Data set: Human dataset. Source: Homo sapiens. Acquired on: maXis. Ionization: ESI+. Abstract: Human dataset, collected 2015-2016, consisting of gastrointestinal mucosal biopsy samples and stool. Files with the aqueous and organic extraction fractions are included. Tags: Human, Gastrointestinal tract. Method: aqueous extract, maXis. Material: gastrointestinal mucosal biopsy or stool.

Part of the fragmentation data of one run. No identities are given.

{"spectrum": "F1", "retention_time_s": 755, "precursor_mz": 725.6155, "peaks": [[95.0958, 3], [104.1156, 4], [121.1070, 4], [127.1240, 4], [146.9935, 26], [161.1397, 4], [184.0861, 19], [185.0904, 7], [199.0991, 4], [206.0734, 8], [211.0484, 4], [257.2716, 4], [364.0449, 4], [383.0578, 4], [434.9162, 5], [502.5373, 4], [520.5464, 10], [522.5398, 4], [524.5366, 4], [542.5343, 100], [543.5380, 46], [543.6232, 5], [544.5515, 9], [664.1642, 4], [666.5377, 78], [667.5388, 56], [668.5454, 10], [725.6142, 35]]}

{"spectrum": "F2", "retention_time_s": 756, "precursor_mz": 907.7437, "peaks": [[104.1190, 3], [214.2342, 3], [221.1529, 2], [264.2857, 3], [283.0406, 3], [289.0013, 3], [305.0185, 3], [306.0049, 4], [307.0132, 4], [325.9761, 3], [332.8492, 2], [346.3404, 2], [376.9198, 3], [385.0407, 3], [451.9654, 3], [471.8305, 4], [479.3607, 3], [503.1604, 3], [505.4058, 4], [595.7889, 2], [607.2118, 2], [608.2213, 3], [762.1135, 3], [763.6070, 3], [859.4971, 3], [861.4739, 4], [863.4940, 3], [907.7435, 100]]}

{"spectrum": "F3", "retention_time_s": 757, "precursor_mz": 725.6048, "peaks": [[120.9762, 3], [122.0587, 3], [133.0711, 3], [146.9910, 22], [151.0891, 4], [178.1846, 3], [184.0845, 9], [239.2297, 3], [264.2868, 4], [342.1081, 3], [370.3725, 3], [502.5348, 8], [503.5350, 3], [520.5462, 7], [521.5413, 4], [542.5259, 100], [543.5272, 37], [544.5438, 11], [581.2828, 3], [665.2244, 3], [666.5283, 75], [666.6119, 5], [667.5331, 21], [668.5369, 7], [676.8156, 3], [722.4973, 4], [723.6252, 4], [725.5997, 40]]}

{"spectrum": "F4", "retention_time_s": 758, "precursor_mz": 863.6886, "peaks": [[104.1136, 3], [184.0819, 5], [191.1440, 3], [225.0778, 3], [238.0352, 3], [239.2544, 3], [256.2736, 5], [264.2833, 8], [266.3049, 3], [288.0272, 3], [297.9660, 3], [316.2070, 3], [369.3674, 4], [417.2158, 4], [468.4679, 4], [522.5504, 9], [537.5215, 3], [540.5674, 4], [542.5177, 9], [551.1146, 3], [557.2636, 4], [666.5103, 11], [667.5250, 4], [725.5973, 10], [726.5971, 4], [785.1358, 3], [861.5424, 4], [863.6896, 100]]}

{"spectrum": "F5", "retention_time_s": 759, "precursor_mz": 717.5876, "peaks": [[115.0773, 4], [135.1274, 4], [180.0927, 4], [184.0837, 50], [211.2214, 5], [251.1222, 4], [252.2833, 4], [253.2846, 4], [254.2948, 4], [260.8669, 5], [264.2832, 25], [267.1555, 4], [271.0556, 4], [282.2950, 11], [298.2852, 4], [300.3060, 9], [318.3166, 6], [518.5179, 9], [519.5217, 5], [520.5336, 8], [538.5518, 19], [539.5461, 9], [551.3760, 4], [556.5565, 19], [557.5664, 6], [666.5132, 4], [698.5963, 7], [717.5851, 100]]}

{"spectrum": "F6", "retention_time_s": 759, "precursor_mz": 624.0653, "peaks": [[289.9571, 2], [329.9747, 2], [331.9729, 3], [351.9791, 2], [391.9947, 1], [393.9921, 2], [413.9989, 2], [415.9975, 3], [456.0125, 3], [458.0067, 1], [476.0191, 3], [478.0155, 5], [479.0137, 1], [540.0350, 13], [541.0369, 2], [558.0442, 4], [559.0463, 1], [622.0645, 100], [624.0657, 3]]}

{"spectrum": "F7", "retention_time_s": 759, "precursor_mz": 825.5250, "peaks": [[79.9489, 6], [86.0622, 8], [97.1061, 6], [104.1146, 9], [105.1141, 6], [125.0089, 7], [184.0842, 29], [204.1060, 6], [206.0644, 9], [239.2451, 7], [246.9236, 11], [264.2830, 11], [266.0130, 7], [281.2894, 9], [288.9953, 6], [290.0016, 6], [304.0023, 11], [305.9970, 100], [306.9971, 37], [307.9962, 22], [529.3354, 7], [541.5090, 8], [648.5487, 7], [649.5075, 8], [701.5316, 6], [707.5809, 9], [725.5986, 7], [825.5265, 24]]}

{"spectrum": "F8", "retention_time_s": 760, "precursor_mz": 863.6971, "peaks": [[117.0980, 3], [133.0981, 2], [184.0838, 4], [237.1212, 2], [257.2664, 3], [264.2828, 4], [266.0023, 2], [284.3128, 4], [301.3014, 3], [370.3875, 3], [396.1785, 2], [461.7797, 2], [481.2854, 2], [506.2674, 2], [522.6088, 2], [537.8718, 2], [540.5693, 3], [542.5098, 9], [666.5275, 10], [667.5134, 5], [668.5261, 3], [725.5980, 10], [726.6133, 6], [726.6844, 2], [738.6025, 2], [779.5491, 2], [809.6273, 3], [863.6979, 100]]}

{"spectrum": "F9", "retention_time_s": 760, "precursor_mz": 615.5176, "peaks": [[143.1660, 8], [156.1540, 8], [165.1404, 8], [168.0473, 7], [179.1538, 16], [193.1683, 8], [227.8888, 7], [237.1120, 8], [243.2363, 8], [245.2478, 7], [247.1833, 7], [266.0964, 7], [282.3029, 8], [313.2861, 7], [329.2617, 12], [338.0597, 8], [339.2719, 22], [359.0520, 7], [369.3789, 7], [407.8805, 8], [438.7630, 10], [465.2377, 10], [476.0360, 7], [481.2985, 7], [494.9747, 7], [612.4675, 7], [612.9522, 8], [615.5189, 100]]}

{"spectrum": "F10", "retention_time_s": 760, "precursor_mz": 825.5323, "peaks": [[80.0350, 8], [104.1144, 17], [104.1348, 6], [125.0056, 6], [171.1305, 6], [184.0836, 27], [206.0640, 8], [208.0142, 6], [246.9221, 7], [284.8370, 7], [288.9940, 9], [290.9960, 6], [304.0031, 15], [305.9991, 100], [306.0442, 10], [307.0000, 12], [307.9966, 10], [349.2918, 7], [398.2268, 6], [422.0857, 6], [484.2161, 7], [520.5471, 8], [549.3521, 6], [622.2711, 6], [708.6229, 6], [723.5835, 7], [731.3755, 7], [825.5294, 20]]}

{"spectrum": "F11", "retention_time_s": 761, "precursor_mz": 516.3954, "peaks": [[134.9876, 11], [141.0759, 11], [146.0969, 10], [149.1061, 11], [175.0192, 9], [184.0865, 10], [185.0887, 11], [185.1498, 12], [187.1052, 10], [244.9164, 10], [277.2291, 11], [299.2051, 13], [303.1587, 13], [332.2044, 10], [336.0852, 10], [341.3278, 10], [363.1942, 22], [375.3816, 10], [387.2321, 10], [388.2302, 11], [389.2178, 9], [399.3184, 10], [404.7351, 10], [419.4352, 10], [427.3435, 12], [429.3412, 17], [475.3099, 12], [516.3940, 100]]}

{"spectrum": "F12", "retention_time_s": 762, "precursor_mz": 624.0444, "peaks": [[269.9428, 1], [274.9360, 1], [289.9499, 2], [290.9338, 2], [331.9601, 3], [351.9664, 2], [393.9785, 4], [394.9810, 1], [395.9705, 1], [413.9852, 3], [415.9785, 3], [455.9939, 3], [476.0043, 4], [477.9990, 7], [478.9956, 1], [540.0164, 14], [541.0190, 1], [558.0258, 5], [622.0423, 100], [624.0457, 4]]}

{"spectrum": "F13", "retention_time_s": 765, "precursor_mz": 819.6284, "peaks": [[125.0954, 3], [138.0588, 6], [168.0679, 4], [184.0770, 23], [186.0756, 4], [203.1793, 3], [272.1133, 3], [297.2895, 4], [304.0452, 3], [324.8106, 3], [334.0212, 3], [339.2970, 4], [342.3080, 4], [366.1439, 4], [412.2574, 4], [416.2141, 4], [416.8835, 4], [426.2461, 4], [507.4882, 3], [508.1467, 4], [542.2725, 4], [555.3486, 3], [558.7689, 4], [633.5911, 5], [633.6894, 3], [634.5908, 7], [817.5448, 4], [819.6283, 100]]}

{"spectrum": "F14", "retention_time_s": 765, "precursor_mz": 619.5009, "peaks": [[125.9954, 6], [186.9661, 6], [228.9358, 5], [228.9729, 5], [246.9279, 8], [248.9802, 8], [269.9387, 8], [274.9482, 7], [289.9457, 9], [311.9552, 6], [329.9646, 8], [331.9579, 15], [339.2553, 13], [351.9689, 8], [353.9577, 5], [393.9772, 30], [395.9763, 6], [413.9842, 17], [415.9798, 20], [416.9605, 5], [455.9945, 30], [457.9912, 12], [476.0006, 21], [477.9966, 50], [540.0148, 100], [541.0174, 8], [558.0237, 40], [619.4990, 21]]}

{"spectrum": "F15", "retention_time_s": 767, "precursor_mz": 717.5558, "peaks": [[117.0090, 6], [123.1225, 5], [184.0739, 66], [185.0763, 9], [247.2398, 5], [252.2699, 19], [253.2697, 10], [264.2682, 100], [265.2693, 29], [265.3042, 6], [266.2802, 13], [272.2609, 10], [282.2777, 15], [445.3431, 5], [449.0086, 6], [506.4965, 12], [507.4967, 8], [518.4935, 28], [519.4919, 15], [519.5424, 6], [520.5021, 6], [521.5168, 7], [536.5030, 25], [537.5051, 10], [538.5136, 16], [556.5407, 7], [698.5543, 11], [717.5493, 77]]}

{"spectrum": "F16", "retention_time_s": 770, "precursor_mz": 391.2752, "peaks": [[53.0348, 10], [121.1023, 6], [132.0765, 8], [149.0215, 100], [150.0455, 7], [167.0313, 17], [173.0081, 8], [174.8983, 8], [174.9877, 7], [175.1429, 12], [176.9389, 8], [184.9143, 6], [199.0046, 6], [203.0120, 6], [211.0746, 7], [236.9718, 8], [238.8544, 6], [247.2399, 8], [252.8663, 7], [308.9537, 6], [325.2564, 8], [328.1703, 6], [333.1730, 7], [345.2282, 6], [350.1244, 7], [364.2037, 7], [370.1724, 6], [389.1653, 11]]}

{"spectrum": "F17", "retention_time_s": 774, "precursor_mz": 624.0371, "peaks": [[274.9298, 1], [289.9460, 1], [311.9498, 1], [331.9577, 1], [349.9660, 1], [351.9601, 2], [393.9724, 2], [395.9696, 2], [413.9803, 2], [415.9738, 2], [455.9909, 3], [475.9959, 4], [477.9923, 6], [478.9883, 1], [540.0101, 10], [541.0128, 1], [558.0203, 5], [622.0347, 100], [624.0378, 2]]}

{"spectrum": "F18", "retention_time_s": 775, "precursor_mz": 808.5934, "peaks": [[123.1152, 3], [125.0028, 3], [135.1209, 2], [146.9831, 14], [149.8059, 2], [171.1123, 2], [174.0363, 2], [184.0758, 100], [185.0791, 6], [284.0017, 3], [284.0519, 2], [399.1717, 2], [423.8637, 2], [514.0411, 2], [518.2863, 2], [523.2714, 2], [603.5418, 6], [604.5413, 7], [605.5482, 3], [625.5256, 13], [626.5301, 5], [626.5769, 3], [627.5362, 3], [749.5175, 10], [750.5233, 5], [751.5216, 2], [805.5858, 2], [808.5939, 14]]}

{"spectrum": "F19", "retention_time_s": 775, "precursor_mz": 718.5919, "peaks": [[123.1197, 3], [124.9985, 4], [142.9450, 3], [184.0757, 100], [184.8920, 4], [185.0807, 5], [193.0013, 3], [264.2699, 7], [265.2802, 6], [266.2870, 6], [272.2590, 4], [282.2844, 3], [284.2983, 12], [320.1299, 3], [381.3019, 3], [403.7799, 3], [518.4961, 3], [520.5086, 5], [526.0264, 3], [536.5277, 4], [538.5247, 21], [538.7217, 3], [539.5304, 6], [539.5894, 3], [556.5310, 8], [557.5251, 3], [557.5557, 4], [718.5822, 4]]}

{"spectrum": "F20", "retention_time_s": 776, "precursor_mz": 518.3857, "peaks": [[102.0917, 7], [107.9664, 8], [135.1066, 8], [184.8926, 7], [194.1919, 10], [235.1561, 9], [249.0686, 8], [257.7148, 7], [269.1483, 8], [271.1707, 8], [304.9863, 8], [305.1336, 32], [306.1410, 14], [307.1183, 10], [350.2956, 10], [361.1985, 100], [362.1998, 14], [363.1749, 27], [364.1819, 9], [372.2909, 9], [417.2584, 46], [418.2641, 21], [423.3715, 7], [473.3249, 22], [474.3333, 9], [477.4046, 10], [502.4026, 8], [516.3698, 7]]}

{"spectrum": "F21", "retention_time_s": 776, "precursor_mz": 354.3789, "peaks": [[53.9598, 4], [79.9107, 3], [95.0841, 3], [98.9861, 7], [104.1101, 3], [109.1054, 4], [111.1162, 4], [125.0016, 22], [129.1027, 3], [130.1211, 4], [133.0076, 3], [149.1362, 4], [159.0796, 3], [165.1206, 5], [184.0762, 100], [184.1230, 4], [185.0122, 5], [185.0811, 8], [203.1120, 4], [256.2777, 3], [264.2750, 14], [265.2815, 10], [284.2991, 11], [285.3058, 7], [291.2617, 3], [324.8440, 5], [344.2944, 4], [354.3781, 20]]}

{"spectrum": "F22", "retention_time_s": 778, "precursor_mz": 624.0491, "peaks": [[289.9495, 1], [309.9612, 1], [329.9643, 1], [331.9608, 1], [349.9760, 2], [351.9699, 3], [393.9821, 3], [413.9889, 3], [415.9850, 3], [455.9984, 4], [457.9992, 1], [476.0045, 4], [478.0021, 7], [540.0190, 13], [541.0242, 2], [558.0305, 6], [622.0460, 100], [624.0461, 3]]}

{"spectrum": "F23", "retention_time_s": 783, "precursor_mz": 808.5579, "peaks": [[104.1031, 4], [109.0130, 2], [123.1146, 3], [136.8758, 2], [146.9781, 22], [168.0605, 3], [184.0686, 100], [185.0710, 6], [190.8949, 2], [207.9868, 3], [211.1320, 3], [247.1579, 3], [265.2430, 2], [283.9888, 7], [296.1465, 2], [313.3071, 2], [356.1140, 3], [387.1267, 3], [603.5123, 9], [625.4997, 9], [625.6268, 3], [626.4969, 4], [717.0114, 3], [749.4855, 12], [750.4958, 6], [805.5366, 2], [806.5469, 3], [808.5615, 16]]}

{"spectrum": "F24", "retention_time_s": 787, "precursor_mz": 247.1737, "peaks": [[107.0621, 11], [124.0904, 100], [125.0933, 11], [125.9029, 10], [146.0846, 11], [148.0941, 17], [149.0717, 7], [149.1004, 10], [164.1551, 5], [165.1189, 28], [166.1221, 11], [192.1186, 7], [206.1447, 10], [232.8984, 8], [233.8854, 8], [234.8927, 8], [245.1661, 7]]}

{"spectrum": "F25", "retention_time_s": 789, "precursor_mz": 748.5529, "peaks": [[95.0867, 17], [107.0908, 15], [109.1048, 11], [129.0954, 14], [135.1199, 11], [161.1418, 14], [169.0882, 11], [173.1379, 14], [184.0790, 100], [185.0833, 17], [256.2332, 11], [266.2938, 18], [279.2763, 25], [300.3060, 13], [302.0259, 13], [339.2935, 13], [359.2717, 11], [361.2853, 26], [363.2899, 12], [364.2727, 39], [385.2869, 88], [386.2929, 20], [390.2910, 15], [566.5872, 22], [605.5693, 29], [607.5266, 13], [609.5441, 11], [746.6630, 13]]}

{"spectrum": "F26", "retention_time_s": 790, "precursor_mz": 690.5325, "peaks": [[99.0847, 16], [123.1189, 14], [135.1223, 16], [184.0793, 37], [186.0814, 14], [205.8891, 14], [219.2191, 28], [237.2294, 22], [239.2477, 22], [279.0144, 16], [282.8226, 17], [285.8359, 15], [299.1963, 14], [311.2641, 14], [313.2909, 14], [377.3681, 14], [378.3264, 15], [390.7921, 16], [410.7480, 15], [439.2582, 15], [484.9195, 18], [549.5032, 100], [550.5046, 55], [551.5030, 23], [625.3210, 17], [686.1233, 14], [687.5615, 30], [688.5655, 36]]}

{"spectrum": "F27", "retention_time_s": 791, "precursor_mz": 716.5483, "peaks": [[95.0879, 5], [97.1040, 5], [109.1035, 6], [123.1243, 7], [147.1196, 5], [184.0807, 91], [185.0807, 8], [208.1945, 5], [241.2614, 5], [261.2436, 5], [263.2451, 11], [264.2769, 6], [265.2782, 5], [268.1711, 5], [306.3492, 5], [307.2894, 12], [308.3076, 5], [313.2796, 9], [337.2790, 7], [337.3447, 5], [348.7876, 5], [452.5220, 6], [454.3125, 5], [493.1573, 5], [575.5206, 100], [575.6419, 5], [576.5255, 22], [577.5347, 11]]}

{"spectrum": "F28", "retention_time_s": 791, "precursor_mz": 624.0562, "peaks": [[269.9472, 1], [289.9562, 1], [291.9459, 1], [309.9603, 1], [349.9731, 1], [351.9687, 1], [353.9686, 1], [373.9736, 1], [393.9829, 3], [413.9904, 2], [415.9868, 3], [416.9695, 1], [456.0044, 2], [457.9965, 2], [476.0097, 3], [478.0063, 5], [540.0231, 15], [541.0226, 3], [558.0347, 5], [559.0314, 2], [622.0506, 100], [624.0543, 1]]}

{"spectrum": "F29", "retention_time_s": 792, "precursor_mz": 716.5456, "peaks": [[109.1062, 6], [123.1205, 11], [125.0089, 5], [127.1178, 5], [135.0831, 5], [135.1191, 6], [149.1299, 4], [163.1542, 5], [164.1649, 5], [167.1470, 5], [177.1296, 5], [184.0796, 77], [185.0842, 7], [200.2073, 6], [239.2458, 9], [263.2458, 5], [264.2751, 5], [265.2852, 4], [282.2847, 8], [306.2912, 6], [337.2835, 9], [423.3487, 5], [428.7977, 5], [516.2354, 5], [549.4714, 5], [575.5217, 100], [576.5268, 54], [577.5303, 12]]}

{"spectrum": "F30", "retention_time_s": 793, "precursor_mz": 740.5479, "peaks": [[95.0893, 24], [118.0819, 12], [120.9686, 16], [123.1188, 11], [164.0107, 26], [164.8648, 13], [184.0788, 100], [185.0823, 13], [199.0669, 11], [203.1868, 19], [239.2420, 29], [247.2526, 11], [269.2531, 12], [282.2932, 16], [313.2860, 57], [314.2915, 15], [315.2891, 20], [330.2883, 17], [339.3158, 17], [367.2934, 14], [540.9496, 11], [597.5031, 28], [598.5143, 18], [599.5223, 67], [600.5266, 60], [601.5356, 44], [602.5444, 23], [738.5287, 12]]}

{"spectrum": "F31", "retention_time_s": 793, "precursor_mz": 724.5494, "peaks": [[93.0724, 13], [97.0689, 13], [97.1040, 14], [109.1047, 13], [119.0893, 28], [147.1190, 13], [155.0138, 14], [184.0780, 16], [201.1673, 24], [203.1871, 35], [236.0715, 15], [266.2913, 18], [267.2993, 14], [269.2422, 14], [279.2746, 22], [280.2788, 17], [285.3084, 14], [337.2827, 34], [359.2635, 26], [361.2834, 100], [362.2869, 40], [363.2991, 14], [364.2753, 20], [383.6808, 14], [581.4923, 19], [583.5255, 17], [590.5305, 13], [612.4339, 13]]}

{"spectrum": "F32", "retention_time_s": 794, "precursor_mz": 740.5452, "peaks": [[95.0885, 18], [105.0710, 11], [131.0951, 11], [161.1345, 21], [164.0150, 11], [184.0788, 63], [203.1826, 23], [231.2886, 11], [241.0605, 12], [264.3210, 12], [265.2584, 17], [306.2850, 11], [311.3237, 12], [313.2858, 59], [313.3331, 11], [314.2888, 20], [339.2971, 18], [361.2803, 11], [528.5060, 11], [546.5380, 12], [575.5244, 14], [599.5214, 100], [599.8563, 14], [600.5239, 28], [601.5374, 50], [602.5388, 18], [603.5375, 14], [738.5298, 11]]}

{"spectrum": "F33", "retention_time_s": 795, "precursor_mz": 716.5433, "peaks": [[104.1072, 3], [106.0124, 3], [106.0757, 3], [109.1067, 5], [111.1261, 3], [123.1197, 5], [133.1077, 4], [151.1512, 5], [161.1325, 4], [184.0770, 26], [189.1414, 3], [189.1688, 3], [237.2281, 3], [239.2455, 10], [259.1141, 4], [282.2798, 3], [306.2855, 5], [313.2857, 6], [337.2817, 8], [401.1511, 3], [452.2886, 3], [531.1360, 3], [575.5194, 100], [575.6385, 5], [576.5245, 33], [576.6112, 3], [577.5263, 5], [578.5337, 4]]}

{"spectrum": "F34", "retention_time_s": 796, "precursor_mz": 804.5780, "peaks": [[95.0890, 4], [125.0065, 5], [137.0025, 4], [146.9887, 15], [147.9990, 4], [161.8943, 4], [184.0792, 100], [185.0828, 12], [233.0419, 4], [250.0067, 5], [263.2454, 4], [267.2729, 4], [450.8777, 4], [465.2484, 5], [525.3156, 5], [589.9451, 4], [599.5197, 7], [600.5305, 6], [601.5274, 5], [621.5038, 14], [622.5065, 16], [623.5266, 6], [645.6088, 4], [732.2291, 5], [745.5025, 18], [746.5025, 12], [749.5262, 6], [804.5722, 13]]}

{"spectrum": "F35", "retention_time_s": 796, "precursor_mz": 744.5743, "peaks": [[105.0749, 5], [107.0854, 5], [121.1082, 5], [123.1197, 5], [133.1075, 6], [135.1197, 4], [145.1049, 6], [149.1354, 6], [159.1190, 3], [161.1368, 4], [169.1623, 4], [184.0791, 100], [185.0825, 3], [265.2613, 4], [267.3021, 3], [279.2757, 10], [284.2982, 5], [364.2749, 5], [385.2845, 34], [386.2883, 5], [558.0020, 3], [601.5399, 23], [602.5385, 13], [603.5438, 4], [607.5265, 10], [700.5472, 3], [704.4777, 4], [744.5644, 10]]}

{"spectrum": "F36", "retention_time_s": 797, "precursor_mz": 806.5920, "peaks": [[52.0142, 3], [79.9915, 3], [104.1072, 3], [110.1180, 3], [124.8483, 3], [125.0014, 6], [146.9864, 11], [161.1389, 3], [167.0385, 3], [180.9485, 3], [184.0789, 100], [185.0823, 10], [235.1800, 3], [263.2389, 3], [306.0633, 3], [478.3492, 4], [503.3393, 3], [599.5183, 8], [621.5002, 10], [622.5055, 4], [625.5318, 4], [626.5259, 3], [657.4001, 3], [667.1761, 3], [745.4959, 6], [749.5258, 6], [804.5712, 10], [806.5821, 13]]}

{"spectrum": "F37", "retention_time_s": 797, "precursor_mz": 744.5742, "peaks": [[91.0543, 5], [95.0885, 12], [121.1061, 6], [125.1016, 6], [133.1043, 9], [147.0863, 6], [161.1187, 5], [171.0028, 6], [184.0785, 100], [184.8968, 6], [185.0818, 13], [201.1838, 6], [218.7829, 6], [263.2444, 13], [279.2774, 12], [306.2832, 7], [308.2964, 7], [313.2817, 6], [364.2730, 15], [385.2853, 59], [386.2867, 7], [601.5349, 74], [602.5462, 29], [603.5247, 6], [605.5642, 8], [607.5233, 7], [703.4891, 9], [744.5650, 6]]}

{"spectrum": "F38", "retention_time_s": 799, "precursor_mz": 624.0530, "peaks": [[274.9391, 1], [287.9529, 1], [289.9506, 2], [331.9610, 3], [351.9714, 2], [352.9545, 1], [353.9662, 1], [393.9809, 7], [411.9935, 1], [413.9905, 3], [415.9858, 3], [456.0005, 2], [457.9969, 1], [476.0081, 4], [478.0030, 5], [479.0045, 1], [540.0207, 13], [541.0230, 2], [558.0317, 7], [559.0325, 1], [622.0483, 100], [622.1383, 1], [624.0511, 3]]}

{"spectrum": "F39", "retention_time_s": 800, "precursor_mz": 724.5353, "peaks": [[95.0892, 5], [121.0996, 11], [129.0731, 5], [133.1059, 6], [139.0809, 5], [145.1034, 8], [147.1233, 6], [159.1206, 6], [163.1508, 6], [189.1674, 6], [201.1613, 7], [203.1803, 19], [266.2870, 12], [267.2874, 6], [269.2285, 5], [271.2441, 6], [279.2707, 12], [279.3031, 5], [280.2746, 8], [284.2943, 6], [330.2846, 10], [361.2781, 100], [362.2785, 33], [363.2836, 5], [364.2644, 26], [365.2673, 11], [438.3040, 9], [583.5151, 9]]}

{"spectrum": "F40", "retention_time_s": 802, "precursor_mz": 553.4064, "peaks": [[111.1216, 4], [200.0999, 4], [207.1857, 3], [244.8559, 6], [258.0081, 3], [263.2059, 12], [264.2042, 8], [264.2817, 5], [265.2747, 5], [304.1883, 4], [311.8810, 5], [313.1909, 100], [314.1976, 27], [315.1914, 8], [329.1900, 4], [332.2193, 4], [356.1950, 4], [387.2434, 4], [449.2330, 4], [507.4105, 4], [509.3198, 4], [521.3456, 4], [545.5443, 4], [551.2980, 4], [551.4873, 4], [551.5207, 5], [551.6435, 4], [553.4062, 43]]}

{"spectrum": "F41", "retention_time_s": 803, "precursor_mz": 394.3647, "peaks": [[93.0650, 1], [106.0710, 1], [134.1023, 15], [135.1063, 3], [322.2665, 4], [323.2727, 5], [324.2779, 1], [394.3643, 100]]}

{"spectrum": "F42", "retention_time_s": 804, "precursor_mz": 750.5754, "peaks": [[109.1069, 19], [119.0899, 11], [124.0262, 10], [133.1101, 18], [135.0892, 11], [161.1017, 15], [164.0147, 15], [184.0784, 35], [185.0871, 15], [201.1681, 14], [264.2918, 11], [279.2781, 28], [359.2717, 11], [361.2899, 55], [362.2948, 35], [364.2760, 32], [385.2906, 63], [386.2931, 26], [387.3059, 100], [388.3116, 33], [390.2893, 24], [438.3210, 16], [571.5037, 12], [609.5461, 18], [704.5008, 21], [746.5469, 11], [747.5395, 12], [748.5581, 11]]}

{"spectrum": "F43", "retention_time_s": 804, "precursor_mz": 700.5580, "peaks": [[91.0613, 4], [109.1091, 6], [119.0898, 4], [121.1044, 4], [147.1255, 7], [149.1357, 5], [155.0181, 8], [161.1460, 4], [165.1298, 4], [177.1713, 4], [184.0821, 5], [244.8841, 4], [263.2419, 4], [266.2928, 13], [279.2823, 10], [280.2889, 5], [310.3181, 4], [311.2664, 6], [313.2832, 6], [337.2885, 100], [338.2905, 36], [339.2977, 6], [364.2768, 28], [460.3083, 5], [559.5319, 13], [560.5358, 5], [563.5294, 5], [697.5558, 4]]}

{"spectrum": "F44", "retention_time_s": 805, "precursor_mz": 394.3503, "peaks": [[106.0679, 1], [107.0693, 1], [133.0910, 1], [134.0973, 16], [135.0997, 2], [282.2219, 1], [322.2544, 3], [323.2625, 4], [324.2646, 1], [336.2639, 1], [394.3502, 100]]}

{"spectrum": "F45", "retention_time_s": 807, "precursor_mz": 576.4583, "peaks": [[97.0979, 8], [100.1099, 9], [105.0003, 100], [123.1190, 8], [129.0379, 11], [143.0462, 10], [155.1011, 8], [164.9240, 11], [169.1966, 12], [177.0223, 9], [191.1043, 9], [195.0313, 8], [245.1911, 7], [273.1815, 11], [291.1953, 11], [292.1949, 9], [324.3436, 7], [345.2051, 27], [347.2484, 8], [363.2138, 15], [381.2929, 8], [422.1611, 7], [531.3968, 12], [532.2691, 10], [532.4077, 11], [532.4755, 8], [547.4548, 8], [574.4020, 9]]}

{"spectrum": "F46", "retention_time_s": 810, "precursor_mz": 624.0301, "peaks": [[125.9890, 1], [288.9258, 1], [289.9406, 1], [291.9368, 1], [331.9532, 2], [333.9507, 1], [351.9552, 1], [353.9535, 1], [393.9681, 3], [394.9686, 1], [395.9631, 1], [413.9738, 2], [415.9678, 2], [455.9794, 3], [457.9771, 1], [475.9893, 4], [477.9852, 6], [540.0010, 13], [541.0015, 2], [558.0121, 5], [622.0247, 100], [624.0307, 2]]}

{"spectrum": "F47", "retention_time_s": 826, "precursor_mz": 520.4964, "peaks": [[102.1376, 11], [149.1289, 10], [158.9552, 9], [176.0526, 13], [184.0728, 12], [211.1996, 10], [219.1598, 11], [235.1280, 8], [241.2018, 12], [251.0370, 9], [252.2621, 29], [264.2608, 100], [264.3120, 10], [265.2664, 34], [266.2717, 8], [282.2696, 22], [283.2774, 15], [320.8659, 9], [343.1559, 9], [349.0617, 11], [362.1810, 9], [363.1560, 11], [365.1567, 9], [378.3094, 10], [407.3484, 9], [435.8080, 9], [475.3758, 10], [488.4799, 10]]}

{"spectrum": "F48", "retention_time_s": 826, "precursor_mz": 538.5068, "peaks": [[94.8747, 1], [207.9651, 1], [213.0061, 1], [236.2309, 2], [252.2636, 12], [253.2679, 4], [256.2564, 3], [263.3153, 1], [264.2627, 100], [265.2645, 28], [266.2689, 1], [282.2727, 18], [283.2746, 3], [502.4846, 2], [504.5042, 1], [520.4947, 3], [522.5046, 1]]}

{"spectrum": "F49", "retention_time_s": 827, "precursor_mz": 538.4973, "peaks": [[95.0835, 2], [109.0991, 1], [121.0959, 1], [181.9482, 1], [200.1901, 1], [236.2259, 1], [247.2310, 1], [252.2593, 10], [256.2566, 3], [264.2582, 100], [265.2619, 23], [266.2651, 2], [280.2510, 1], [282.2111, 1], [282.2683, 19], [283.2775, 3], [284.2841, 2], [502.4743, 1], [520.4865, 5], [521.4941, 2]]}

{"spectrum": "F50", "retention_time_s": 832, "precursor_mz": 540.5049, "peaks": [[109.0950, 9], [139.0719, 5], [151.1422, 4], [158.9555, 4], [175.0124, 4], [185.1342, 4], [202.0281, 4], [203.0465, 5], [203.1825, 5], [208.2228, 4], [223.0101, 5], [236.2237, 5], [252.2555, 21], [252.3099, 5], [256.2530, 11], [264.2548, 100], [265.2593, 28], [265.3209, 4], [266.2691, 19], [282.2627, 19], [283.2697, 6], [284.2807, 14], [285.2858, 8], [391.0306, 4], [520.4840, 6], [522.4930, 14], [523.4957, 7], [537.3040, 4]]}

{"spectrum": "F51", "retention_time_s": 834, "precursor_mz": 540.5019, "peaks": [[56.0370, 8], [58.8876, 8], [111.0720, 8], [121.1013, 9], [137.1254, 11], [219.0549, 9], [227.1840, 8], [237.2367, 8], [241.8885, 10], [247.2225, 8], [252.2560, 14], [252.2990, 13], [253.2558, 10], [254.2713, 9], [256.2478, 21], [257.2485, 15], [257.2931, 11], [264.2537, 100], [265.2526, 47], [266.2690, 24], [282.2611, 24], [282.2926, 8], [284.2759, 51], [302.2802, 9], [327.2133, 8], [384.2969, 8], [522.4954, 27], [523.4952, 15]]}
